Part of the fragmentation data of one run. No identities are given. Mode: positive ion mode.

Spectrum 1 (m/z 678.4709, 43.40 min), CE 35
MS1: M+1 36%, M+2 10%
(660.963,22);
(660.095,54);
(632.935,100);
(628.807,32);
(619.426,26);
(615.266,59);
(608.473,38);
(597.034,32);
(580.528,20);
(535.131,20);
(496.419,61);
(478.585,41);
(460.078,28);
(422.393,58)

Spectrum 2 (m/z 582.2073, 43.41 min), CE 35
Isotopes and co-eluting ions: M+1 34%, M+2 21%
(565.433,5);
(564.745,2);
(536.142,2);
(518.875,11);
(518.235,3);
(491.454,5);
(444.974,2);
(372.044,12);
(370.967,100);
(356.059,2);
(355.125,12);
(297.003,2);
(223.061,3);
(207.106,3)

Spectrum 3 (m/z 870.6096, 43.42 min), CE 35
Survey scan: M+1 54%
(811.411,10);
(807.382,5);
(663.493,77);
(645.486,18);
(579.458,7);
(521.293,5);
(501.476,5);
(487.557,5);
(361.343,100);
(359.199,90);
(357.402,6);
(287.313,11);
(285.261,18);
(267.303,25)

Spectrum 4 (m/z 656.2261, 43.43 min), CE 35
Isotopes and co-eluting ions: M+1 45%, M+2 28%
(637.385,4);
(610.079,3);
(592.911,12);
(592.139,9);
(444.862,33);
(429.146,8);
(370.996,100);
(355.124,46);
(297.071,6);
(281.119,4);
(267.059,9);
(223.035,22);
(207.141,15);
(190.982,3)

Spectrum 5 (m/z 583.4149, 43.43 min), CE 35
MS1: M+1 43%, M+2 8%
(565.387,23);
(537.122,5);
(519.899,18);
(491.506,97);
(490.893,8);
(425.353,16);
(385.425,5);
(377.343,5);
(371.977,100);
(370.987,50);
(356.107,13);
(355.189,11);
(223.044,5);
(221.231,15)

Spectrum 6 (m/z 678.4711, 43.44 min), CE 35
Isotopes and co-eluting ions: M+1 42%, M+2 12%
(660.366,73);
(632.793,32);
(615.387,100);
(614.652,42);
(597.491,51);
(555.088,37);
(548.648,47);
(496.137,37);
(440.307,44);
(422.481,50);
(421.858,40);
(365.024,62);
(275.284,52);
(227.078,31)

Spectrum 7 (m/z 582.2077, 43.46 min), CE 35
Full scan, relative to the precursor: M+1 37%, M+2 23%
(565.443,6);
(536.357,2);
(518.848,10);
(502.969,2);
(491.400,7);
(444.793,2);
(372.021,12);
(371.010,100);
(356.232,2);
(355.119,13);
(297.100,2);
(281.223,2);
(223.160,4);
(207.104,3)

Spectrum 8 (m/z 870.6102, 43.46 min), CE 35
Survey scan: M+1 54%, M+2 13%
(826.192,5);
(810.596,9);
(807.449,6);
(663.635,75);
(645.955,7);
(645.348,10);
(553.947,6);
(421.489,7);
(405.347,5);
(361.295,88);
(359.397,100);
(283.058,6);
(269.232,20);
(267.154,16)

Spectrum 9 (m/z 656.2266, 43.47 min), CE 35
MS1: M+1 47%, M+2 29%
(638.539,4);
(592.732,14);
(592.045,5);
(444.840,38);
(429.088,10);
(388.836,4);
(370.934,100);
(355.034,58);
(297.050,5);
(281.095,4);
(267.135,10);
(223.194,23);
(207.043,8);
(191.178,5)

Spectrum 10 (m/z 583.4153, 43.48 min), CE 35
(565.484,27);
(519.732,21);
(491.463,100);
(477.448,4);
(443.496,4);
(425.334,9);
(377.183,4);
(372.103,95);
(371.138,71);
(364.300,4);
(356.167,11);
(355.088,8);
(221.250,12);
(207.073,4)

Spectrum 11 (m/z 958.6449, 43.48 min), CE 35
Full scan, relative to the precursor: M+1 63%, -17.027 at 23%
(945.954,5);
(617.509,12);
(589.375,59);
(588.504,40);
(587.485,100);
(571.513,9);
(570.537,15);
(569.382,26);
(503.319,6);
(495.332,6);
(449.284,7);
(338.690,7);
(337.349,18);
(310.323,6)

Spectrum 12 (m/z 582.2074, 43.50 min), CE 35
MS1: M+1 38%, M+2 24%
(565.375,5);
(519.954,1);
(518.896,10);
(518.109,1);
(491.444,4);
(444.948,2);
(372.040,11);
(370.949,100);
(356.110,2);
(355.125,12);
(297.108,2);
(281.126,2);
(223.120,4);
(207.098,2)

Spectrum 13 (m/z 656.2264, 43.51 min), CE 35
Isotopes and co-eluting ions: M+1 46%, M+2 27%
(637.435,4);
(592.831,14);
(592.198,10);
(444.924,38);
(429.027,8);
(371.032,100);
(370.340,5);
(355.107,50);
(296.981,5);
(284.982,3);
(267.140,9);
(223.178,29);
(207.022,8);
(191.102,3)

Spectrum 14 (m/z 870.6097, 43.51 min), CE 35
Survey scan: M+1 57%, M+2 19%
(807.094,13);
(663.434,100);
(645.474,17);
(571.536,9);
(553.520,8);
(535.632,9);
(415.232,8);
(377.258,9);
(363.251,13);
(361.298,76);
(359.372,78);
(287.350,18);
(283.094,8);
(269.222,17)

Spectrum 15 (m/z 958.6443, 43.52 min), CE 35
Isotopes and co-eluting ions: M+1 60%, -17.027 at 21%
(732.712,5);
(617.541,14);
(589.523,71);
(588.500,49);
(587.435,100);
(571.543,22);
(570.354,4);
(569.427,23);
(496.494,4);
(493.320,3);
(486.377,3);
(433.492,4);
(353.695,5);
(337.257,6)

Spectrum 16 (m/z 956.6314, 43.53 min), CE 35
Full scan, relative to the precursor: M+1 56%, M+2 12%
(587.502,100);
(569.456,31);
(513.490,3);
(503.383,2);
(495.494,4);
(477.434,2);
(475.668,3);
(463.444,1);
(435.302,1);
(347.286,1);
(341.380,1);
(337.372,7);
(335.338,5);
(307.339,4)

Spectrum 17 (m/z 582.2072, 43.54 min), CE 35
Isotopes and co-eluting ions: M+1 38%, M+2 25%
(565.344,3);
(537.137,2);
(536.332,2);
(519.887,2);
(518.766,11);
(491.366,3);
(444.709,2);
(372.055,13);
(370.933,100);
(356.102,2);
(355.113,14);
(296.972,1);
(223.057,4);
(207.104,2)

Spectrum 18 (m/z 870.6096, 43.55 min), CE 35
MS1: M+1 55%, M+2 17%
(807.285,15);
(663.545,97);
(645.537,20);
(571.620,12);
(459.438,7);
(365.269,8);
(363.384,12);
(361.309,100);
(359.376,91);
(357.172,13);
(287.348,22);
(285.333,24);
(269.288,24);
(267.246,23)

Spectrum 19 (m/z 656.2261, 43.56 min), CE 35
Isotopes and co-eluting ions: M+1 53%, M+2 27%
(637.473,4);
(592.585,20);
(591.751,3);
(444.937,43);
(429.058,7);
(388.397,3);
(370.975,100);
(355.016,59);
(297.009,4);
(281.160,6);
(267.030,10);
(223.064,24);
(207.181,14);
(190.943,2)

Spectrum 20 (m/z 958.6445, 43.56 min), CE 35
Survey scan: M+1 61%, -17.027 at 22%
(617.446,17);
(599.423,5);
(589.526,53);
(588.627,55);
(587.509,100);
(571.455,16);
(570.501,15);
(569.485,32);
(513.404,6);
(477.280,6);
(337.401,9);
(336.418,6);
(335.341,7);
(307.186,6)

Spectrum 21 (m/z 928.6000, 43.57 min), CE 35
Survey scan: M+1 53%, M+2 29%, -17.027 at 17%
(909.940,3);
(901.607,3);
(882.544,3);
(865.467,3);
(731.125,8);
(662.130,2);
(615.055,2);
(604.640,2);
(587.523,100);
(569.286,18);
(495.443,6);
(477.350,4);
(469.287,2);
(335.382,2)

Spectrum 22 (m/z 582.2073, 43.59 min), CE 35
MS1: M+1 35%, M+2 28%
(565.466,2);
(563.571,1);
(519.903,2);
(518.804,10);
(502.969,1);
(491.401,2);
(444.887,2);
(371.989,10);
(370.995,100);
(356.151,2);
(355.097,13);
(297.040,1);
(281.162,1);
(223.129,4)

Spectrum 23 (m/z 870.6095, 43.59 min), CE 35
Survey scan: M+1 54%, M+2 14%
(811.424,8);
(807.387,6);
(789.320,9);
(663.512,98);
(645.290,13);
(571.362,7);
(553.428,8);
(503.362,6);
(419.743,5);
(389.399,5);
(361.259,100);
(359.360,100);
(285.309,15);
(267.168,16)

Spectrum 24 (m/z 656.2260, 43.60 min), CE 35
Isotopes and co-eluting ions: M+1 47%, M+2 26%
(637.344,4);
(592.504,16);
(445.024,31);
(444.384,7);
(429.112,11);
(388.677,3);
(370.987,100);
(355.080,53);
(297.061,6);
(281.136,5);
(267.100,10);
(223.167,21);
(207.101,15);
(191.091,4)

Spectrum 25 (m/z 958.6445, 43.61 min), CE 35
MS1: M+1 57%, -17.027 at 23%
(876.770,8);
(617.293,17);
(599.518,7);
(589.618,62);
(588.500,58);
(587.457,100);
(571.542,25);
(570.450,27);
(569.427,26);
(495.364,13);
(441.373,7);
(339.320,9);
(337.409,16);
(335.313,6)

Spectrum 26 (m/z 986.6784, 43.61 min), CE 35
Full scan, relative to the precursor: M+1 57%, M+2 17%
(761.410,2);
(617.543,100);
(599.491,46);
(547.561,1);
(543.523,3);
(525.559,5);
(519.520,2);
(339.318,3);
(337.294,14);
(335.360,2)

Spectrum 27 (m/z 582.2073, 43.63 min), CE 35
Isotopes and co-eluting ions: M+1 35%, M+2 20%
(565.478,2);
(536.604,2);
(519.905,2);
(518.808,14);
(491.384,1);
(444.920,2);
(372.116,7);
(370.983,100);
(356.209,2);
(355.068,12);
(296.904,1);
(281.101,2);
(223.031,5);
(207.210,2)

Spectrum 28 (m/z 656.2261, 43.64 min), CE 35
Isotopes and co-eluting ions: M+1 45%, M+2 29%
(637.342,4);
(592.836,10);
(592.212,9);
(444.946,41);
(428.857,10);
(371.073,100);
(370.418,16);
(355.124,60);
(296.918,5);
(281.190,4);
(267.058,10);
(223.157,20);
(207.035,13);
(191.104,3)

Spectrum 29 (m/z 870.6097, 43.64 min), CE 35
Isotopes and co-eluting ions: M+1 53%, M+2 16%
(823.919,6);
(663.434,100);
(645.573,25);
(589.359,6);
(571.526,10);
(553.339,7);
(535.420,12);
(361.335,89);
(359.206,98);
(303.355,7);
(287.334,11);
(285.153,26);
(279.329,7);
(269.293,16)

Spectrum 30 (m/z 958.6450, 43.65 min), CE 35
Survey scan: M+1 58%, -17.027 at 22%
(877.228,8);
(731.239,6);
(617.383,29);
(589.596,87);
(588.501,97);
(587.401,100);
(571.554,18);
(570.561,17);
(569.472,45);
(517.498,5);
(478.823,8);
(338.414,8);
(336.747,17);
(335.400,9)

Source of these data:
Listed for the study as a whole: Physcomitrium patens, blank sample
Mass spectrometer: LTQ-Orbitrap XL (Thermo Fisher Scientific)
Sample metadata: strain: Gransden; tissue: gametophore; treatment: 34S treatment
Title: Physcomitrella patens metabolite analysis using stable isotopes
